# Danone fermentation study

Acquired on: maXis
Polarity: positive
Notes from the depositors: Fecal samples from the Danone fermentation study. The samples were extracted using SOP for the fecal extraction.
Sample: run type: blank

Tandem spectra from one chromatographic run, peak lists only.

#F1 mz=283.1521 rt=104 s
• 77.042	7
• 104.057	4
• 149.064	4
• 157.100	4
• 160.112	4
• 169.098	3
• 170.080	4
• 179.005	5
• 197.014	6
• 208.093	4
• 215.055	3
• 265.142	15
• 266.136	4
• 283.152	100

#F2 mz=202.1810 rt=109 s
• 109.102	6
• 123.110	9
• 124.121	6
• 139.074	7
• 146.119	11
• 147.028	6
• 151.043	6
• 156.953	6
• 157.976	8
• 183.033	7
• 183.128	10
• 185.078	6
• 189.061	7
• 202.179	100

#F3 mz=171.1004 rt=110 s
• 83.073	5
• 84.960	5
• 93.035	7
• 110.036	7
• 111.080	6
• 125.964	6
• 129.987	6
• 132.998	5
• 139.043	6
• 141.025	7
• 142.057	8
• 143.058	6
• 144.082	5
• 171.102	100

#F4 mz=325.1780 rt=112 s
• 129.054	4
• 129.110	4
• 131.073	5
• 135.046	5
• 136.078	4
• 185.170	5
• 190.109	4
• 201.128	6
• 207.114	25
• 228.065	6
• 263.889	8
• 285.137	4
• 323.156	6
• 325.175	100

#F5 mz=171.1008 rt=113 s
• 83.086	6
• 97.103	5
• 107.086	6
• 109.093	5
• 113.067	6
• 118.953	5
• 125.100	8
• 148.016	6
• 150.012	5
• 150.051	7
• 153.089	15
• 159.046	8
• 171.100	100

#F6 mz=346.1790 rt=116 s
• 86.095	5
• 125.060	9
• 143.120	3
• 153.056	15
• 154.063	15
• 159.097	3
• 163.077	7
• 164.076	3
• 170.057	3
• 185.082	100
• 186.086	6
• 215.138	4
• 227.181	3
• 344.180	4

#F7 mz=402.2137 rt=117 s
• 86.098	5
• 123.119	16
• 124.122	4
• 145.052	18
• 147.048	5
• 149.060	4
• 184.071	4
• 202.110	61
• 203.113	16
• 215.143	5
• 228.120	7
• 229.159	4
• 284.185	5
• 402.211	100

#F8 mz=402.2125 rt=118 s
• 81.071	14
• 112.078	8
• 123.117	18
• 145.052	8
• 173.094	8
• 202.110	70
• 203.114	14
• 229.126	12
• 229.152	10
• 323.132	8
• 355.106	11
• 400.168	8
• 400.205	9
• 402.214	100

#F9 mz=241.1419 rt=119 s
• 109.064	9
• 111.045	17
• 121.067	12
• 124.121	11
• 129.021	9
• 138.026	10
• 139.115	11
• 140.062	13
• 148.121	10
• 168.075	13
• 181.053	25
• 205.124	10
• 224.097	11
• 241.143	100

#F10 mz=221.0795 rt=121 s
• 120.081	16
• 131.049	13
• 147.965	10
• 158.116	13
• 159.988	11
• 169.086	8
• 179.017	9
• 179.068	10
• 180.099	17
• 199.052	9
• 205.077	9
• 210.081	12
• 215.034	10
• 221.079	100

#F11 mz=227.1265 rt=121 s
• 97.067	7
• 105.029	8
• 138.055	6
• 149.008	7
• 149.059	11
• 155.066	7
• 166.100	6
• 167.073	7
• 179.069	7
• 181.123	7
• 183.047	6
• 198.859	8
• 209.067	7
• 227.129	100

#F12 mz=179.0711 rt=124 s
• 91.054	6
• 105.071	7
• 123.033	4
• 123.043	6
• 134.098	4
• 136.929	5
• 138.091	6
• 146.100	6
• 147.056	6
• 149.051	6
• 149.123	8
• 160.994	9
• 173.071	4
• 179.073	100

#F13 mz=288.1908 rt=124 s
• 86.099	14
• 113.062	16
• 116.077	7
• 119.049	6
• 129.102	100
• 130.102	16
• 132.103	22
• 143.121	9
• 147.050	10
• 157.099	59
• 189.119	17
• 235.024	10
• 256.056	10
• 286.205	9

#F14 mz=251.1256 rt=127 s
• 81.075	2
• 102.092	6
• 116.109	4
• 123.116	2
• 177.009	2
• 183.097	2
• 199.101	2
• 207.066	3
• 215.092	3
• 229.083	3
• 232.028	2
• 238.081	2
• 241.139	2
• 251.126	100

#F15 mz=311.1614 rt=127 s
• 137.059	4
• 141.070	3
• 167.070	7
• 193.098	7
• 194.089	3
• 211.110	13
• 223.042	3
• 225.106	3
• 230.140	3
• 233.052	3
• 283.026	4
• 293.159	3
• 309.181	6
• 311.161	100

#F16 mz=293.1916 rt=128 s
• 79.054	3
• 81.073	6
• 84.084	3
• 102.092	29
• 123.119	22
• 124.120	4
• 145.052	16
• 193.140	100
• 202.108	46
• 203.072	3
• 203.113	8
• 206.147	4
• 228.120	4
• 293.192	90

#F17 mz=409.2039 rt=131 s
• 106.051	4
• 129.051	5
• 165.058	7
• 215.043	4
• 252.119	5
• 289.079	4
• 303.105	5
• 309.050	4
• 317.111	4
• 348.233	5
• 391.192	29
• 392.201	8
• 407.280	4
• 409.206	100

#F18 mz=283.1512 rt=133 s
• 95.086	7
• 133.065	7
• 133.104	5
• 136.089	5
• 139.076	4
• 173.006	4
• 179.101	5
• 205.128	7
• 233.145	4
• 248.129	6
• 249.152	6
• 252.019	5
• 264.136	4
• 283.151	100

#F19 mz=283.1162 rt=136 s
• 101.024	10
• 121.087	12
• 123.118	16
• 131.976	11
• 137.065	11
• 143.080	14
• 169.085	10
• 172.122	10
• 259.044	13
• 263.098	11
• 265.143	11
• 273.143	11
• 281.140	14
• 283.115	100

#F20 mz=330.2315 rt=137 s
• 86.095	6
• 105.033	6
• 130.124	4
• 149.061	100
• 163.088	3
• 185.166	21
• 186.171	5
• 193.087	3
• 213.158	20
• 215.140	3
• 217.152	4
• 231.168	7
• 328.200	3
• 330.232	16

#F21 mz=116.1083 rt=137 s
• 81.074	4
• 85.998	6
• 88.077	5
• 100.076	5
• 116.108	100

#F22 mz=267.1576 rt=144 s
• 108.046	2
• 155.031	2
• 181.043	4
• 182.089	3
• 209.120	7
• 214.133	3
• 215.132	4
• 233.077	3
• 235.087	3
• 236.125	3
• 249.109	4
• 249.154	3
• 250.116	6
• 267.158	100

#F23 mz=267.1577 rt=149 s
• 83.087	4
• 137.002	3
• 167.071	3
• 173.100	3
• 175.076	3
• 191.110	3
• 195.064	3
• 204.078	5
• 213.111	5
• 215.026	3
• 249.113	16
• 249.146	3
• 265.139	4
• 267.157	100

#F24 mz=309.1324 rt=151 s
• 81.070	4
• 120.083	9
• 125.048	5
• 130.071	5
• 154.104	4
• 202.110	5
• 207.154	21
• 223.088	9
• 234.088	13
• 263.055	4
• 307.116	14
• 307.154	7
• 307.202	11
• 309.132	100

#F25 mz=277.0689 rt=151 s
• 79.057	11
• 102.951	11
• 120.083	27
• 140.144	11
• 144.048	10
• 170.103	11
• 201.050	13
• 201.124	12
• 204.046	11
• 222.090	10
• 224.097	11
• 267.126	15
• 273.055	11
• 277.069	100

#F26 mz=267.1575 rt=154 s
• 115.057	4
• 131.086	6
• 159.081	16
• 160.047	4
• 163.078	4
• 171.081	5
• 173.064	4
• 187.077	9
• 189.091	5
• 204.080	6
• 219.100	5
• 249.113	100
• 250.115	27
• 267.158	68

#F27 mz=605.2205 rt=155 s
• 143.083	5
• 182.089	3
• 211.082	4
• 249.118	3
• 250.117	8
• 308.117	3
• 337.107	6
• 338.093	3
• 358.163	3
• 365.138	9
• 399.080	3
• 602.214	12
• 602.718	6
• 605.218	100

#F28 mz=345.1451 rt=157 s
• 86.098	20
• 105.034	22
• 123.119	8
• 124.080	8
• 163.075	100
• 164.081	7
• 181.049	27
• 185.162	27
• 204.064	15
• 207.045	9
• 213.163	17
• 227.171	12
• 309.112	7
• 345.141	70

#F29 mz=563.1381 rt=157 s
• 86.097	24
• 120.079	31
• 181.055	26
• 305.182	23
• 309.163	28
• 321.151	22
• 337.100	100
• 346.136	22
• 425.166	31
• 429.200	24
• 543.297	50
• 544.286	29
• 560.313	35
• 563.140	69

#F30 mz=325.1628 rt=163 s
• 123.047	15
• 126.092	24
• 179.002	21
• 197.015	50
• 215.024	50
• 233.035	12
• 263.164	84
• 264.167	15
• 307.155	22
• 308.156	12
• 319.053	45
• 323.147	22
• 323.184	17
• 325.162	100
